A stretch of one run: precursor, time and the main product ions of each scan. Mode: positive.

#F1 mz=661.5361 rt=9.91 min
idx | Product m/z | Abund
---: | ---: | ---:
1 | 661.535 | 999
2 | 379.280 | 531
3 | 659.490 | 121
4 | 380.283 | 103
5 | 311.294 | 70
6 | 319.184 | 55
7 | 365.135 | 50
8 | 337.102 | 47
9 | 587.496 | 44
10 | 247.241 | 41
11 | 261.108 | 41
12 | 381.286 | 40
13 | 338.283 | 39
14 | 339.277 | 37
15 | 347.253 | 37
16 | 265.248 | 36
17 | 326.170 | 34
18 | 283.280 | 31
19 | 266.253 | 28
20 | 321.178 | 26
21 | 255.232 | 26
22 | 282.143 | 25
23 | 363.242 | 25
24 | 165.124 | 23
25 | 141.121 | 23
26 | 137.092 | 21
27 | 198.134 | 21
28 | 326.889 | 21
29 | 300.289 | 21
30 | 339.246 | 20
31 | 335.186 | 19
32 | 340.322 | 19
33 | 272.095 | 19
34 | 389.244 | 19
35 | 267.113 | 19
36 | 355.259 | 19

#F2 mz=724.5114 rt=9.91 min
idx | Product m/z | Abund
---: | ---: | ---:
1 | 233.173 | 999
2 | 175.130 | 878
3 | 447.291 | 556
4 | 679.463 | 524
5 | 244.161 | 517
6 | 157.119 | 490
7 | 563.379 | 476
8 | 117.087 | 454
9 | 337.101 | 412
10 | 505.336 | 399
11 | 621.415 | 374
12 | 389.257 | 367
13 | 331.207 | 312
14 | 291.212 | 299
15 | 234.174 | 270
16 | 186.117 | 266
17 | 506.337 | 259
18 | 176.131 | 258
19 | 99.075 | 224
20 | 283.264 | 224
21 | 215.157 | 219
22 | 302.205 | 217
23 | 525.345 | 216
24 | 554.366 | 212
25 | 215.144 | 210
26 | 115.072 | 209
27 | 108.082 | 208
28 | 622.424 | 207
29 | 467.310 | 199
30 | 371.240 | 187
31 | 448.290 | 187
32 | 438.280 | 185
33 | 680.467 | 183
34 | 273.185 | 175
35 | 313.200 | 173
36 | 564.386 | 163

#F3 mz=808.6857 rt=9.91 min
idx | Product m/z | Abund
---: | ---: | ---:
1 | 283.261 | 999
2 | 184.069 | 428
3 | 175.129 | 413
4 | 117.087 | 385
5 | 284.262 | 250
6 | 233.172 | 249
7 | 157.119 | 217
8 | 808.682 | 204
9 | 291.214 | 167
10 | 115.072 | 139
11 | 447.292 | 115
12 | 621.409 | 110
13 | 679.457 | 102
14 | 389.247 | 96
15 | 737.508 | 94
16 | 563.372 | 84
17 | 231.156 | 82
18 | 795.546 | 81
19 | 108.079 | 76
20 | 349.258 | 74
21 | 505.330 | 69
22 | 407.297 | 69
23 | 425.309 | 68
24 | 483.355 | 65
25 | 176.135 | 62
26 | 389.289 | 58
27 | 204.154 | 57
28 | 616.459 | 56
29 | 465.341 | 52
30 | 99.076 | 51
31 | 337.104 | 51
32 | 251.181 | 47
33 | 137.101 | 47
34 | 806.565 | 46
35 | 234.177 | 42
36 | 195.120 | 41

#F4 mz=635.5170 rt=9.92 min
idx | Product m/z | Abund
---: | ---: | ---:
1 | 635.519 | 999
2 | 379.281 | 316
3 | 325.196 | 198
4 | 633.452 | 167
5 | 337.100 | 158
6 | 355.259 | 127
7 | 81.066 | 111
8 | 633.548 | 106
9 | 351.226 | 100
10 | 352.231 | 86
11 | 233.074 | 85
12 | 353.241 | 82
13 | 264.265 | 77
14 | 121.094 | 72
15 | 569.452 | 71
16 | 123.114 | 69
17 | 617.433 | 64
18 | 163.104 | 62
19 | 109.099 | 62
20 | 333.274 | 62
21 | 333.233 | 61
22 | 111.114 | 61
23 | 247.237 | 61
24 | 271.202 | 58
25 | 365.131 | 58
26 | 312.275 | 57
27 | 633.148 | 57
28 | 209.138 | 57
29 | 632.546 | 57
30 | 99.111 | 56
31 | 193.086 | 55
32 | 339.286 | 54
33 | 373.287 | 54
34 | 149.131 | 53
35 | 196.111 | 53
36 | 129.070 | 53

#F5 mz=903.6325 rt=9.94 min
idx | Product m/z | Abund
---: | ---: | ---:
1 | 337.102 | 999
2 | 589.515 | 455
3 | 338.111 | 205
4 | 901.689 | 191
5 | 901.625 | 108
6 | 221.134 | 88
7 | 903.622 | 88
8 | 591.501 | 87
9 | 590.520 | 83
10 | 365.130 | 77
11 | 366.129 | 63
12 | 335.232 | 62
13 | 339.113 | 57
14 | 337.054 | 57
15 | 419.380 | 51
16 | 387.241 | 48
17 | 900.120 | 48
18 | 590.447 | 47
19 | 115.074 | 46
20 | 269.175 | 46
21 | 900.611 | 46
22 | 310.279 | 45
23 | 309.277 | 45
24 | 151.110 | 44
25 | 87.037 | 43
26 | 271.152 | 43
27 | 902.109 | 42
28 | 330.195 | 42
29 | 403.259 | 42
30 | 119.082 | 41
31 | 463.254 | 41
32 | 626.551 | 41
33 | 385.244 | 40
34 | 81.064 | 40
35 | 217.103 | 40
36 | 225.150 | 40

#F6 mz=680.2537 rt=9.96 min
idx | Product m/z | Abund
---: | ---: | ---:
1 | 365.134 | 999
2 | 337.102 | 471
3 | 366.137 | 224
4 | 338.105 | 126
5 | 367.139 | 37

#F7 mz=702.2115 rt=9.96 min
idx | Product m/z | Abund
---: | ---: | ---:
1 | 355.068 | 999
2 | 359.029 | 600
3 | 429.086 | 498
4 | 356.071 | 425
5 | 299.059 | 418
6 | 223.061 | 399
7 | 365.133 | 324
8 | 371.098 | 233
9 | 184.072 | 216
10 | 167.053 | 195
11 | 311.292 | 185
12 | 337.106 | 167
13 | 285.005 | 164
14 | 430.087 | 147
15 | 357.063 | 137
16 | 561.483 | 116
17 | 307.264 | 105
18 | 635.517 | 97
19 | 297.083 | 96
20 | 225.039 | 94
21 | 373.074 | 94
22 | 431.084 | 92
23 | 361.022 | 89
24 | 327.223 | 88
25 | 168.052 | 85
26 | 224.060 | 85
27 | 445.126 | 85
28 | 117.087 | 78
29 | 341.010 | 77
30 | 700.547 | 67
31 | 268.952 | 66
32 | 300.058 | 65
33 | 633.491 | 64
34 | 356.277 | 64
35 | 699.739 | 62
36 | 243.165 | 60

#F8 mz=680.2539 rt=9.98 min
idx | Product m/z | Abund
---: | ---: | ---:
1 | 365.134 | 999
2 | 337.102 | 490
3 | 366.138 | 211
4 | 338.108 | 88
5 | 367.138 | 36
6 | 184.070 | 25

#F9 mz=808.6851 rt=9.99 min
idx | Product m/z | Abund
---: | ---: | ---:
1 | 283.261 | 999
2 | 184.070 | 470
3 | 808.687 | 284
4 | 284.264 | 222
5 | 175.130 | 167
6 | 233.172 | 90
7 | 285.267 | 76
8 | 157.119 | 68
9 | 806.571 | 63
10 | 493.390 | 54
11 | 177.107 | 53
12 | 407.298 | 51
13 | 491.391 | 47
14 | 387.235 | 45
15 | 117.087 | 45
16 | 221.133 | 39
17 | 389.242 | 38
18 | 365.136 | 36
19 | 805.613 | 35
20 | 447.287 | 33
21 | 241.179 | 33
22 | 102.059 | 31
23 | 272.177 | 30
24 | 115.106 | 28
25 | 115.072 | 28
26 | 349.254 | 28
27 | 437.357 | 27
28 | 563.369 | 27
29 | 367.272 | 27
30 | 270.710 | 27
31 | 484.344 | 27
32 | 485.381 | 27
33 | 309.284 | 26
34 | 806.515 | 26
35 | 806.686 | 26
36 | 283.178 | 25

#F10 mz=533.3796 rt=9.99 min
idx | Product m/z | Abund
---: | ---: | ---:
1 | 533.384 | 999
2 | 531.388 | 120
3 | 221.138 | 92
4 | 268.159 | 78
5 | 149.096 | 75
6 | 249.148 | 68
7 | 249.115 | 61
8 | 264.259 | 61
9 | 262.243 | 60
10 | 97.059 | 60
11 | 518.494 | 60
12 | 236.046 | 55
13 | 213.111 | 53
14 | 233.087 | 51
15 | 319.045 | 51
16 | 275.153 | 49
17 | 332.258 | 47
18 | 365.136 | 45
19 | 177.107 | 44
20 | 184.883 | 42
21 | 365.234 | 42
22 | 400.319 | 42
23 | 487.319 | 42
24 | 349.286 | 40

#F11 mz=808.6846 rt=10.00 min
idx | Product m/z | Abund
---: | ---: | ---:
1 | 283.259 | 999
2 | 184.070 | 320
3 | 808.686 | 270
4 | 284.263 | 156
5 | 365.134 | 77
6 | 215.165 | 69
7 | 233.169 | 59
8 | 117.087 | 53
9 | 466.375 | 45
10 | 86.090 | 42
11 | 806.575 | 39
12 | 108.083 | 38
13 | 185.071 | 35
14 | 285.265 | 35
15 | 805.540 | 35
16 | 291.221 | 32
17 | 309.230 | 32
18 | 806.624 | 31
19 | 387.230 | 30
20 | 175.131 | 28
21 | 291.195 | 27
22 | 674.518 | 26
23 | 97.060 | 26
24 | 323.256 | 26
25 | 380.261 | 26
26 | 805.624 | 26
27 | 133.088 | 26
28 | 737.553 | 25
29 | 329.191 | 24
30 | 610.447 | 24
31 | 264.263 | 24
32 | 171.138 | 23
33 | 206.146 | 23
34 | 183.208 | 23
35 | 505.334 | 23
36 | 299.727 | 22

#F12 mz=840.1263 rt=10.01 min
idx | Product m/z | Abund
---: | ---: | ---:
1 | 175.130 | 999
2 | 233.174 | 841
3 | 273.183 | 452
4 | 505.340 | 414
5 | 115.070 | 394
6 | 244.164 | 388
7 | 157.119 | 374
8 | 117.086 | 368
9 | 447.292 | 336
10 | 291.214 | 326
11 | 337.100 | 268
12 | 299.728 | 263
13 | 215.141 | 246
14 | 621.420 | 239
15 | 186.118 | 225
16 | 101.093 | 224
17 | 349.252 | 214
18 | 563.377 | 211
19 | 389.249 | 210
20 | 408.309 | 210
21 | 215.160 | 202
22 | 622.424 | 190
23 | 442.338 | 189
24 | 500.375 | 188
25 | 836.718 | 187
26 | 367.267 | 184
27 | 730.523 | 181
28 | 159.135 | 181
29 | 197.112 | 179
30 | 616.456 | 178
31 | 732.557 | 176
32 | 556.407 | 167
33 | 523.372 | 165
34 | 331.230 | 156
35 | 837.607 | 156
36 | 838.573 | 153

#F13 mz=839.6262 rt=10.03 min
idx | Product m/z | Abund
---: | ---: | ---:
1 | 175.128 | 999
2 | 233.172 | 850
3 | 117.087 | 614
4 | 157.119 | 464
5 | 186.124 | 459
6 | 389.254 | 411
7 | 273.183 | 404
8 | 244.160 | 401
9 | 505.333 | 373
10 | 215.140 | 366
11 | 115.072 | 347
12 | 621.422 | 333
13 | 159.134 | 329
14 | 215.158 | 328
15 | 425.311 | 315
16 | 837.470 | 289
17 | 679.463 | 270
18 | 291.211 | 266
19 | 561.350 | 260
20 | 737.501 | 246
21 | 523.379 | 245
22 | 563.365 | 244
23 | 447.286 | 242
24 | 251.181 | 241
25 | 622.416 | 241
26 | 309.222 | 229
27 | 616.467 | 224
28 | 835.715 | 222
29 | 118.090 | 221
30 | 407.297 | 221
31 | 349.252 | 209
32 | 483.359 | 208
33 | 309.278 | 205
34 | 367.267 | 205
35 | 99.077 | 202
36 | 837.606 | 197

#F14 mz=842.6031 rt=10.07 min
idx | Product m/z | Abund
---: | ---: | ---:
1 | 233.172 | 999
2 | 842.603 | 914
3 | 175.129 | 891
4 | 291.215 | 695
5 | 273.185 | 645
6 | 186.122 | 555
7 | 447.290 | 539
8 | 215.142 | 536
9 | 117.087 | 517
10 | 839.650 | 482
11 | 157.119 | 458
12 | 505.332 | 450
13 | 244.162 | 393
14 | 563.377 | 377
15 | 389.251 | 330
16 | 840.653 | 330
17 | 679.460 | 322
18 | 840.123 | 306
19 | 795.536 | 287
20 | 302.208 | 274
21 | 621.423 | 258
22 | 465.335 | 249
23 | 115.071 | 236
24 | 407.297 | 236
25 | 737.497 | 227
26 | 262.196 | 223
27 | 331.226 | 214
28 | 349.255 | 213
29 | 159.134 | 149
30 | 367.265 | 148
31 | 738.488 | 146
32 | 302.710 | 140
33 | 682.638 | 136
34 | 235.161 | 135
35 | 99.075 | 130
36 | 360.752 | 128

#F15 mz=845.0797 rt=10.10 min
idx | Product m/z | Abund
---: | ---: | ---:
1 | 845.078 | 999
2 | 842.604 | 641
3 | 186.120 | 404
4 | 215.143 | 310
5 | 175.129 | 303
6 | 273.183 | 301
7 | 842.102 | 289
8 | 505.333 | 234
9 | 679.457 | 233
10 | 447.292 | 227
11 | 244.161 | 218
12 | 563.375 | 217
13 | 157.118 | 215
14 | 621.418 | 210
15 | 843.103 | 201
16 | 389.251 | 196
17 | 117.087 | 195
18 | 233.172 | 192
19 | 737.499 | 146
20 | 291.213 | 139
21 | 302.204 | 127
22 | 738.505 | 120
23 | 360.750 | 112
24 | 302.711 | 111
25 | 159.133 | 108
26 | 390.254 | 106
27 | 331.222 | 105
28 | 264.178 | 105
29 | 796.542 | 101
30 | 206.136 | 96
31 | 564.381 | 96
32 | 795.544 | 85
33 | 833.589 | 84
34 | 445.275 | 83
35 | 622.417 | 80
36 | 429.281 | 78

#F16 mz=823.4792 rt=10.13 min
idx | Product m/z | Abund
---: | ---: | ---:
1 | 823.480 | 999
2 | 283.259 | 176
3 | 365.134 | 160
4 | 509.399 | 137
5 | 447.290 | 137
6 | 313.193 | 135
7 | 355.027 | 132
8 | 117.089 | 123
9 | 438.281 | 123
10 | 337.106 | 122
11 | 271.260 | 112
12 | 820.632 | 107
13 | 147.116 | 106
14 | 821.659 | 104
15 | 256.232 | 101
16 | 133.085 | 99
17 | 309.278 | 97
18 | 481.364 | 93
19 | 177.110 | 93
20 | 679.462 | 93
21 | 564.369 | 91
22 | 257.230 | 78
23 | 261.182 | 78
24 | 510.409 | 73
25 | 523.379 | 72
26 | 215.141 | 72
27 | 323.252 | 66
28 | 149.125 | 66
29 | 172.119 | 64
30 | 261.113 | 64
31 | 603.438 | 64
32 | 119.080 | 63
33 | 423.188 | 63
34 | 422.276 | 62
35 | 677.444 | 61
36 | 184.070 | 59

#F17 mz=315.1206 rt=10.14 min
idx | Product m/z | Abund
---: | ---: | ---:
1 | 149.055 | 999
2 | 105.030 | 658
3 | 77.036 | 104
4 | 106.069 | 51
5 | 163.104 | 49
6 | 257.120 | 48
7 | 150.061 | 45
8 | 239.071 | 45
9 | 256.117 | 45
10 | 105.070 | 43

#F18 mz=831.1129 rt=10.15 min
idx | Product m/z | Abund
---: | ---: | ---:
1 | 309.276 | 999
2 | 175.126 | 496
3 | 117.089 | 477
4 | 337.103 | 368
5 | 827.612 | 337
6 | 233.173 | 296
7 | 465.339 | 278
8 | 157.119 | 258
9 | 513.393 | 250
10 | 133.081 | 212
11 | 115.070 | 208
12 | 367.271 | 206
13 | 338.107 | 201
14 | 234.177 | 199
15 | 795.551 | 197
16 | 448.306 | 196
17 | 828.547 | 195
18 | 661.545 | 190
19 | 407.305 | 174
20 | 127.142 | 166
21 | 353.302 | 163
22 | 828.676 | 163
23 | 349.260 | 162
24 | 329.300 | 157
25 | 215.158 | 155
26 | 291.212 | 155
27 | 155.185 | 149
28 | 197.107 | 148
29 | 521.447 | 148
30 | 159.139 | 145
31 | 289.192 | 143
32 | 440.324 | 142
33 | 447.287 | 142
34 | 310.288 | 141
35 | 183.212 | 140
36 | 553.427 | 137

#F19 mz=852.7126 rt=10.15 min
idx | Product m/z | Abund
---: | ---: | ---:
1 | 283.262 | 999
2 | 852.709 | 462
3 | 284.264 | 399
4 | 117.084 | 107
5 | 133.084 | 97
6 | 175.132 | 92
7 | 849.690 | 81
8 | 177.116 | 76
9 | 505.395 | 66
10 | 135.087 | 63
11 | 661.535 | 62
12 | 183.203 | 58
13 | 192.150 | 57
14 | 691.492 | 57
15 | 239.177 | 55
16 | 149.097 | 52
17 | 216.925 | 51
18 | 89.050 | 51
19 | 808.004 | 51
20 | 285.287 | 48
21 | 184.070 | 47
22 | 850.640 | 47
23 | 511.388 | 45
24 | 307.696 | 44
25 | 310.275 | 43
26 | 145.047 | 43
27 | 371.278 | 43
28 | 850.577 | 43
29 | 679.463 | 42
30 | 178.121 | 41
31 | 208.216 | 41
32 | 425.311 | 41
33 | 850.704 | 41
34 | 415.339 | 40
35 | 293.210 | 40
36 | 369.226 | 40

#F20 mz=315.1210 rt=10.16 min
idx | Product m/z | Abund
---: | ---: | ---:
1 | 105.030 | 999
2 | 149.055 | 829
3 | 272.144 | 108
4 | 150.056 | 107
5 | 107.083 | 81
6 | 172.087 | 80
7 | 106.027 | 76
8 | 275.143 | 71
9 | 150.075 | 67
10 | 109.061 | 65
11 | 95.101 | 64
12 | 174.084 | 61
13 | 186.062 | 54
14 | 135.087 | 49

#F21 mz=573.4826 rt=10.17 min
idx | Product m/z | Abund
---: | ---: | ---:
1 | 317.171 | 999
2 | 337.104 | 743
3 | 365.134 | 410
4 | 319.183 | 407
5 | 573.487 | 376
6 | 570.722 | 346
7 | 571.053 | 346
8 | 261.108 | 317
9 | 133.097 | 198
10 | 318.175 | 184
11 | 571.428 | 184
12 | 338.104 | 174
13 | 571.728 | 169
14 | 265.257 | 160
15 | 309.278 | 138
16 | 259.162 | 99
17 | 317.312 | 94
18 | 261.185 | 93
19 | 366.141 | 92
20 | 167.156 | 90
21 | 171.120 | 76
22 | 236.238 | 73
23 | 288.196 | 66
24 | 317.126 | 66
25 | 570.412 | 66
26 | 255.223 | 65
27 | 193.197 | 64
28 | 155.101 | 64
29 | 555.416 | 63
30 | 275.193 | 61
31 | 382.328 | 60
32 | 93.064 | 59
33 | 279.237 | 59
34 | 333.234 | 58
35 | 189.130 | 56
36 | 159.115 | 54

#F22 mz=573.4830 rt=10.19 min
idx | Product m/z | Abund
---: | ---: | ---:
1 | 317.172 | 999
2 | 337.101 | 608
3 | 573.488 | 464
4 | 261.105 | 463
5 | 571.050 | 392
6 | 570.709 | 354
7 | 571.383 | 313
8 | 365.132 | 260
9 | 319.186 | 221
10 | 283.262 | 179
11 | 318.173 | 114
12 | 338.104 | 114
13 | 571.476 | 101
14 | 309.281 | 96
15 | 311.311 | 88
16 | 259.159 | 84
17 | 366.129 | 84
18 | 571.439 | 80
19 | 158.085 | 68
20 | 255.225 | 61
21 | 310.283 | 61
22 | 231.171 | 59
23 | 554.476 | 59
24 | 146.099 | 56
25 | 371.233 | 55
26 | 480.043 | 55
27 | 153.123 | 55
28 | 320.184 | 54
29 | 167.140 | 53
30 | 269.252 | 53
31 | 179.186 | 52
32 | 248.239 | 52
33 | 108.060 | 51
34 | 233.076 | 51
35 | 570.378 | 51
36 | 124.085 | 50

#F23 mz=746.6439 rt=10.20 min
idx | Product m/z | Abund
---: | ---: | ---:
1 | 309.276 | 999
2 | 311.292 | 355
3 | 337.102 | 260
4 | 310.278 | 225
5 | 338.105 | 155
6 | 365.131 | 102
7 | 329.250 | 76
8 | 743.568 | 76
9 | 312.297 | 67
10 | 463.312 | 53
11 | 353.309 | 52
12 | 184.067 | 52
13 | 435.310 | 48
14 | 679.637 | 44
15 | 687.562 | 44
16 | 354.304 | 42
17 | 189.160 | 42
18 | 291.221 | 40
19 | 744.561 | 40
20 | 421.421 | 39
21 | 263.237 | 39
22 | 295.226 | 39
23 | 431.295 | 39
24 | 389.250 | 38
25 | 372.277 | 38
26 | 227.235 | 38
27 | 225.035 | 37
28 | 470.337 | 37
29 | 474.314 | 37
30 | 255.224 | 37
31 | 309.337 | 37
32 | 375.264 | 37
33 | 265.211 | 36
34 | 525.846 | 36
35 | 744.602 | 36
36 | 445.333 | 35

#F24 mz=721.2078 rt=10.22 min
idx | Product m/z | Abund
---: | ---: | ---:
1 | 283.261 | 999
2 | 233.170 | 455
3 | 175.131 | 417
4 | 157.119 | 283
5 | 621.420 | 259
6 | 389.248 | 255
7 | 117.087 | 242
8 | 115.071 | 233
9 | 284.267 | 232
10 | 563.378 | 227
11 | 447.290 | 222
12 | 505.347 | 149
13 | 679.469 | 139
14 | 186.120 | 129
15 | 159.136 | 121
16 | 349.253 | 114
17 | 263.197 | 96
18 | 360.255 | 96
19 | 291.214 | 95
20 | 719.531 | 95
21 | 234.170 | 93
22 | 438.784 | 90
23 | 244.162 | 85
24 | 108.085 | 84
25 | 719.465 | 83
26 | 554.369 | 82
27 | 146.107 | 81
28 | 271.260 | 80
29 | 157.100 | 80
30 | 118.090 | 79
31 | 235.161 | 78
32 | 719.596 | 78
33 | 273.179 | 76
34 | 350.215 | 67
35 | 409.263 | 66
36 | 309.236 | 66

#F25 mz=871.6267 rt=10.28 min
idx | Product m/z | Abund
---: | ---: | ---:
1 | 175.130 | 999
2 | 871.620 | 949
3 | 233.172 | 895
4 | 186.121 | 616
5 | 117.086 | 581
6 | 869.143 | 529
7 | 291.216 | 477
8 | 302.211 | 438
9 | 270.704 | 416
10 | 447.294 | 405
11 | 157.121 | 404
12 | 505.330 | 395
13 | 244.163 | 385
14 | 273.183 | 378
15 | 621.433 | 336
16 | 869.649 | 334
17 | 868.676 | 332
18 | 483.356 | 331
19 | 251.182 | 275
20 | 735.488 | 273
21 | 357.775 | 266
22 | 867.706 | 264
23 | 737.507 | 261
24 | 215.139 | 260
25 | 709.645 | 256
26 | 708.658 | 248
27 | 853.601 | 230
28 | 389.249 | 223
29 | 425.306 | 200
30 | 563.367 | 200
31 | 176.135 | 197
32 | 795.559 | 196
33 | 99.079 | 194
34 | 679.457 | 191
35 | 869.703 | 191
36 | 87.040 | 190

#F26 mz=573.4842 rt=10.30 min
idx | Product m/z | Abund
---: | ---: | ---:
1 | 319.185 | 999
2 | 573.481 | 561
3 | 337.101 | 428
4 | 317.175 | 313
5 | 365.132 | 310
6 | 320.187 | 221
7 | 338.111 | 180
8 | 366.140 | 142
9 | 120.085 | 90
10 | 261.108 | 80
11 | 571.443 | 80
12 | 109.060 | 78
13 | 571.593 | 78
14 | 152.104 | 72
15 | 207.206 | 72
16 | 259.164 | 72
17 | 279.994 | 72
18 | 420.344 | 70
19 | 318.168 | 68
20 | 571.520 | 60
21 | 252.231 | 59
22 | 543.360 | 59
23 | 291.222 | 58
24 | 195.104 | 57
25 | 237.182 | 54
26 | 571.398 | 54
27 | 153.086 | 52
28 | 233.217 | 52
29 | 305.245 | 51
30 | 313.217 | 51
31 | 315.183 | 51
32 | 340.280 | 51
33 | 93.062 | 50
34 | 252.281 | 50
35 | 264.263 | 50
36 | 532.451 | 49

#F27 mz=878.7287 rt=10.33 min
idx | Product m/z | Abund
---: | ---: | ---:
1 | 309.276 | 999
2 | 878.724 | 434
3 | 874.604 | 301
4 | 875.103 | 290
5 | 310.281 | 237
6 | 875.602 | 139
7 | 876.669 | 130
8 | 337.100 | 116
9 | 447.289 | 86
10 | 184.071 | 80
11 | 874.100 | 80
12 | 291.210 | 72
13 | 338.108 | 71
14 | 876.563 | 70
15 | 597.454 | 66
16 | 506.333 | 63
17 | 309.231 | 58
18 | 558.424 | 56
19 | 333.196 | 54
20 | 305.242 | 53
21 | 483.367 | 52
22 | 295.184 | 52
23 | 311.258 | 51
24 | 484.678 | 51
25 | 619.421 | 51
26 | 876.103 | 51
27 | 306.242 | 49
28 | 334.206 | 49
29 | 327.198 | 48
30 | 184.152 | 47
31 | 823.248 | 47
32 | 166.096 | 47
33 | 146.909 | 45
34 | 639.440 | 45
35 | 361.240 | 44
36 | 371.235 | 44

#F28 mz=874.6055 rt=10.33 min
idx | Product m/z | Abund
---: | ---: | ---:
1 | 871.623 | 999
2 | 871.123 | 985
3 | 874.603 | 760
4 | 447.289 | 750
5 | 117.090 | 660
6 | 175.131 | 622
7 | 872.125 | 618
8 | 679.454 | 519
9 | 389.256 | 465
10 | 215.141 | 451
11 | 244.161 | 447
12 | 186.121 | 432
13 | 157.121 | 413
14 | 233.174 | 401
15 | 563.379 | 396
16 | 872.630 | 365
17 | 737.509 | 355
18 | 115.070 | 291
19 | 302.203 | 285
20 | 873.099 | 274
21 | 291.211 | 265
22 | 622.420 | 259
23 | 621.422 | 248
24 | 331.226 | 236
25 | 331.725 | 232
26 | 505.336 | 230
27 | 101.090 | 227
28 | 796.542 | 220
29 | 360.255 | 191
30 | 371.248 | 186
31 | 795.554 | 186
32 | 273.189 | 171
33 | 337.108 | 162
34 | 564.370 | 155
35 | 360.758 | 151
36 | 738.494 | 146

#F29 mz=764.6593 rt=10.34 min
idx | Product m/z | Abund
---: | ---: | ---:
1 | 283.260 | 999
2 | 284.264 | 209
3 | 764.655 | 124
4 | 133.082 | 37
5 | 285.271 | 28
6 | 127.141 | 27
7 | 365.133 | 23
8 | 183.205 | 21
9 | 761.590 | 21

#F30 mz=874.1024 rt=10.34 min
idx | Product m/z | Abund
---: | ---: | ---:
1 | 874.103 | 999
2 | 871.627 | 977
3 | 871.121 | 608
4 | 872.120 | 451
5 | 186.120 | 389
6 | 233.172 | 354
7 | 175.129 | 348
8 | 215.145 | 342
9 | 117.088 | 334
10 | 447.294 | 298
11 | 244.162 | 297
12 | 563.378 | 290
13 | 273.182 | 250
14 | 505.341 | 238
15 | 679.463 | 220
16 | 680.455 | 195
17 | 157.117 | 194
18 | 302.205 | 192
19 | 389.253 | 170
20 | 737.499 | 169
21 | 853.582 | 163
22 | 795.552 | 162
23 | 331.222 | 126
24 | 621.411 | 125
25 | 622.411 | 119
26 | 619.403 | 116
27 | 158.120 | 105
28 | 448.298 | 102
29 | 115.072 | 98
30 | 738.512 | 98
31 | 564.377 | 89
32 | 235.160 | 87
33 | 863.114 | 87
34 | 476.339 | 86
35 | 506.330 | 85
36 | 291.210 | 80

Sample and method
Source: Homo sapiens
Acquired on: maXis
Study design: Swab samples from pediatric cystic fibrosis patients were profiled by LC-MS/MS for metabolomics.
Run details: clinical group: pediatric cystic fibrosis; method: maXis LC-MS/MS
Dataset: Pediatric CF samples
Accession: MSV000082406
